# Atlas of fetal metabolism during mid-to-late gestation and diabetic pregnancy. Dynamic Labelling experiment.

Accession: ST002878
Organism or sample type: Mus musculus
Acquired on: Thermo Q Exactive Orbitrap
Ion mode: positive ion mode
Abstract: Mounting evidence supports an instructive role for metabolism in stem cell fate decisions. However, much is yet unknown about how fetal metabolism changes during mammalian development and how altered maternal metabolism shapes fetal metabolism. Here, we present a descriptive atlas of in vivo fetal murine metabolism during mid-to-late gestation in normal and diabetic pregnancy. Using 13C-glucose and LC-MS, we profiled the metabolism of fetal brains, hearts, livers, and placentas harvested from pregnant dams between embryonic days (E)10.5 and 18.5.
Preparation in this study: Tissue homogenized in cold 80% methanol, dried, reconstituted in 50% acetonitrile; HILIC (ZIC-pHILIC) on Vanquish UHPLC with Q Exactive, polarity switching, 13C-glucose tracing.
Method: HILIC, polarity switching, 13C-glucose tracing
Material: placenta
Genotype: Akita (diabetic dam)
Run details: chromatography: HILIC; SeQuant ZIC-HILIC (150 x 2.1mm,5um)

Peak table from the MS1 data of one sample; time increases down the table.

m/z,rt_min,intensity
120.1017,6.58,8.8e3
454.2401,6.58,7.1e3
249.0362,6.64,6.7e4
272.0769,6.64,3.9e4
176.8684,6.64,3.0e4
144.0651,6.64,2.9e4
163.1324,6.64,2.2e4
112.1079,6.64,1.9e4
419.3138,6.64,1.6e4
200.8932,6.64,1.6e4
163.0597,6.64,1.5e4
193.1330,6.64,1.4e4
116.1069,6.64,1.3e4
204.0859,6.64,1.3e4
146.9252,6.64,1.2e4
141.0905,6.64,1.0e4
89.0600,6.64,9.3e3
162.9047,6.64,8.7e3
164.8970,6.64,8.5e3
351.0973,6.64,7.8e3
97.0276,6.69,7.1e4
463.9337,6.69,5.2e4
90.0548,6.69,5.1e4
499.8917,6.69,4.2e4
132.1015,6.69,3.8e4
272.9761,6.69,3.6e4
238.0912,6.69,3.0e4
87.0163,6.69,2.6e4
241.1536,6.69,2.5e4
198.0966,6.69,2.3e4
174.1120,6.69,2.3e4
250.0381,6.69,2.3e4
218.0419,6.69,1.8e4
98.9835,6.69,1.7e4
190.0492,6.69,1.7e4
91.0541,6.69,1.7e4
356.7766,6.69,1.7e4
220.0810,6.69,1.6e4
194.1170,6.69,1.5e4
106.0863,6.69,1.5e4
169.0492,6.69,1.4e4
98.9260,6.69,1.4e4
237.1952,6.69,8.6e3
239.1481,6.69,8.5e3
112.0761,6.69,8.5e3
222.1118,6.69,8.1e3
420.7501,6.69,7.8e3
155.0698,6.69,7.7e3
189.1784,6.69,7.5e3
143.0393,6.69,7.4e3
177.0540,6.69,7.4e3
153.0905,6.69,7.2e3
87.0556,6.74,7.0e4
171.0161,6.74,5.4e4
116.0342,6.74,4.7e4
223.0804,6.74,2.5e4
210.9700,6.74,2.4e4
155.0423,6.74,2.3e4
422.1040,6.74,2.0e4
142.0859,6.74,1.2e4
130.1224,6.74,7.6e3
207.0135,6.79,7.2e4
261.1435,6.79,5.6e4
167.0211,6.79,5.3e4
114.0549,6.79,4.2e4
131.0468,6.79,4.1e4
152.0927,6.79,3.7e4
244.9692,6.79,3.7e4
252.1433,6.79,2.8e4
192.9981,6.79,2.5e4
280.2622,6.79,2.1e4
262.9410,6.79,2.0e4
152.0313,6.79,1.6e4
173.0830,6.79,6.2e3
370.0051,6.85,5.0e4
542.0658,6.85,4.7e4
212.0861,6.85,3.8e4
740.0244,6.85,3.6e4
151.0473,6.85,2.6e4
434.0742,6.85,2.1e4
686.0951,6.85,2.0e4
188.0419,6.85,1.8e4
112.0393,6.85,1.3e4
168.0053,6.85,1.3e4
386.0432,6.90,7.1e4
168.0319,6.90,5.3e4
209.0680,6.90,4.8e4
92.0167,6.90,4.0e4
174.0868,6.90,4.0e4
214.0984,6.90,3.8e4
219.1332,6.90,3.7e4
212.0838,6.90,3.7e4
401.2126,6.90,1.8e4
168.0683,6.90,1.5e4
152.0469,6.90,1.2e4
81.0174,6.90,6.6e3
190.0703,6.95,6.6e4
250.1494,6.95,3.6e4
115.0947,6.95,1.0e4
283.1087,7.05,6.6e4
